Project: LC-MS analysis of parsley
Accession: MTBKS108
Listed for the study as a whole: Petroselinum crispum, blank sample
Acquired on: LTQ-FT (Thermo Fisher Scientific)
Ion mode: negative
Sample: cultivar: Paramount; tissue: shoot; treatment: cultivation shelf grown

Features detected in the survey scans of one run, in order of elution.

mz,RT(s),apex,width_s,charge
795.2771,1523,3.7e4,21,1
562.1191,1542,2.5e4,12,1
547.2244,1542,2.4e4,14,1
297.1189,1544,5.4e4,14,1
553.1774,1549,2.2e4,24,1
309.1189,1553,4.3e4,33,-
385.1349,1556,9.8e4,14,1
429.1611,1556,3.3e4,17,1
267.1084,1556,3.0e4,7,-
479.0910,1556,2.3e4,14,1
457.1561,1558,3.2e4,14,1
339.1295,1558,3.2e4,16,1
635.2402,1561,4.1e4,16,1
591.2137,1565,1.1e5,9,1
296.1067,1565,2.6e4,16,1
659.2764,1567,3.3e4,25,1
671.2402,1567,2.2e4,13,1
421.1349,1569,5.1e4,16,1
693.2453,1569,4.3e4,20,1
268.1119,1572,2.9e4,23,-
795.2768,1572,2.6e4,11,1
761.3076,1574,3.0e4,11,1
619.2451,1574,2.2e4,11,1
441.1611,1581,4.4e4,25,1
517.2136,1581,3.5e4,27,1
309.1188,1590,6.3e4,16,1
327.1295,1590,2.7e4,21,-
237.0439,1590,2.6e4,9,1
237.0440,1595,3.5e4,14,1
562.1189,1597,6.9e4,16,1
257.0794,1597,2.3e4,16,1
268.1118,1600,7.9e4,21,1
478.0594,1600,2.6e4,16,1
348.0758,1602,3.0e4,16,1
257.0798,1602,2.4e4,21,1
324.1298,1604,2.5e4,14,-
367.0704,1604,2.2e4,23,1
311.1346,1606,6.1e4,23,1
553.1773,1606,3.5e4,12,1
421.1350,1616,3.9e4,28,1
441.1611,1618,6.6e4,21,1
461.1299,1618,4.7e4,16,1
535.1666,1618,2.9e4,19,1
327.1295,1621,7.4e4,14,1
562.1188,1621,3.9e4,14,-
407.1557,1621,2.9e4,21,-
602.1253,1623,4.4e4,14,1
641.1473,1628,3.4e4,12,1
493.1561,1632,7.6e4,19,1
457.1561,1632,4.3e4,40,1
267.1086,1635,1.0e5,15,-
411.1506,1635,9.2e4,22,1
911.2885,1635,8.5e4,17,1
447.1507,1635,4.7e4,19,1
903.2990,1635,3.3e4,15,1
625.1525,1635,2.7e4,22,-
589.1619,1635,2.7e4,19,1
741.2455,1637,3.5e4,15,1
677.2506,1642,6.6e4,14,1
602.1254,1645,3.3e4,12,-
839.3033,1645,2.9e4,24,1
383.1558,1647,3.3e4,18,1
641.1474,1647,2.6e4,12,-
501.1825,1647,2.2e4,18,1
297.1190,1649,4.8e4,33,1
407.1558,1651,3.8e4,13,1
469.1198,1653,7.8e4,17,1
539.1981,1653,3.2e4,17,1
553.1775,1653,2.9e4,20,1
441.1613,1653,2.3e4,20,1
347.0984,1656,2.9e4,26,-
253.0929,1658,1.2e5,20,-
533.1909,1658,5.4e4,15,1
547.1706,1658,4.1e4,15,1
421.1351,1658,4.0e4,15,1
563.1029,1658,3.3e4,13,1
823.2719,1660,5.8e4,15,1
461.1302,1660,4.0e4,11,1
633.2613,1660,3.3e4,15,1
399.1415,1660,2.7e4,15,1
542.2456,1660,2.4e4,13,1
597.2039,1662,7.1e4,13,1
614.2179,1662,2.2e4,11,-
760.2093,1662,2.1e4,18,-
825.3234,1664,4.3e4,15,1
700.2670,1664,3.0e4,13,1
777.2125,1664,2.2e4,13,1
411.1508,1666,4.6e4,11,1
749.2355,1666,3.1e4,11,1
911.2892,1666,2.5e4,11,1
253.0930,1669,1.2e5,9,-
493.1562,1669,9.7e4,11,1
789.2669,1669,6.3e4,22,1
903.2995,1669,2.4e4,9,-
614.1967,1669,2.1e4,14,-
447.1509,1671,5.5e4,14,1
435.1144,1673,5.1e4,13,1
561.2031,1673,2.3e4,11,-
391.1610,1675,2.3e4,13,-
381.1766,1678,2.6e4,13,-
539.1982,1680,3.1e4,15,1
399.1410,1682,3.1e4,14,1
614.2161,1682,2.4e4,16,-
760.2092,1684,3.9e4,16,1
562.9559,1684,3.9e4,18,-
517.7199,1684,3.9e4,18,2
612.6504,1684,3.5e4,18,-
519.2148,1684,3.5e4,18,1
399.1576,1684,3.4e4,14,1
542.2455,1684,3.2e4,14,1
705.2822,1684,3.1e4,18,1
750.2114,1684,3.0e4,43,-
1120.6251,1684,2.9e4,23,-
516.9755,1684,2.9e4,40,-
560.3244,1684,2.8e4,18,-
747.0939,1684,2.7e4,42,-
563.1033,1684,2.7e4,12,-
677.0281,1684,2.7e4,18,-
561.1989,1684,2.5e4,42,1
481.1363,1684,2.4e4,18,-
563.8386,1684,2.4e4,18,-
748.6494,1684,2.3e4,18,-
1127.6532,1684,2.3e4,40,-
673.2257,1684,2.2e4,18,-
690.9856,1684,2.2e4,18,-
1122.3738,1684,2.2e4,16,-
846.0807,1684,2.1e4,16,-
389.1220,1685,9.2e4,21,1
825.3238,1685,7.5e4,18,1
809.3298,1685,6.9e4,12,1
843.1050,1685,4.5e4,16,-
483.1123,1685,4.5e4,38,1
964.8370,1685,4.0e4,18,-
823.2721,1685,3.8e4,12,1
962.2555,1685,3.6e4,40,-
967.4327,1685,3.4e4,18,-
614.7452,1685,3.3e4,18,-
547.1705,1685,3.3e4,16,1
562.0760,1685,3.2e4,18,-
587.1828,1685,3.1e4,16,-
690.9749,1685,2.7e4,12,-
614.2013,1685,2.7e4,14,-
959.6873,1685,2.6e4,40,-
1124.1284,1685,2.3e4,42,-
542.2092,1685,2.2e4,14,-
675.7560,1685,2.2e4,16,-
847.0771,1685,2.1e4,18,-
552.7813,1685,2.1e4,18,-
221.1028,1688,3.0e4,12,-
469.1199,1688,2.5e4,12,-
553.1778,1690,5.4e4,12,1
691.2664,1690,4.6e4,16,1
485.1878,1690,3.7e4,23,1
577.2174,1690,2.9e4,13,-
597.2039,1690,2.8e4,12,1
443.1771,1690,2.1e4,21,-
700.2671,1692,2.3e4,13,1
347.0983,1698,7.0e4,13,1
391.1609,1701,6.7e4,14,1
435.1143,1701,4.6e4,14,1
409.1350,1701,4.0e4,14,1
293.0876,1705,3.9e4,7,-
455.1769,1705,3.2e4,12,1
455.1406,1708,4.2e4,14,1
407.1558,1708,3.1e4,16,1
405.1403,1710,7.1e4,19,-
479.1412,1710,2.7e4,26,-
749.2366,1712,5.1e4,12,1
361.1142,1712,4.8e4,21,1
345.0829,1712,3.4e4,19,1
629.2673,1715,5.1e4,14,1
587.1555,1715,3.3e4,17,1
117.4385,1715,3.2e4,10,-
659.2780,1715,3.0e4,14,1
761.3098,1715,2.2e4,14,1
674.2527,1717,1.1e5,14,1
631.2104,1717,5.4e4,14,1
935.1998,1717,3.9e4,14,1
609.1659,1717,3.5e4,17,1
380.1566,1717,3.3e4,17,1
501.1833,1717,3.1e4,26,1
611.1420,1717,3.0e4,17,1
635.2051,1717,2.8e4,19,1
617.2306,1717,2.2e4,19,1
625.2364,1717,2.2e4,14,-
625.1399,1720,1.1e5,17,1
339.0936,1720,9.7e4,19,1
919.2371,1720,6.2e4,14,1
267.1086,1720,6.0e4,72,-
427.1098,1720,4.1e4,24,1
356.0838,1720,3.9e4,21,1
640.0954,1720,3.6e4,17,1
881.2807,1720,2.4e4,17,1
207.0875,1720,2.3e4,19,-
765.2685,1722,1.1e5,14,1
703.2318,1722,4.7e4,12,1
749.2737,1722,4.6e4,14,1
639.2152,1722,2.8e4,14,1
743.2628,1722,2.3e4,44,1
471.1725,1724,5.8e4,14,1
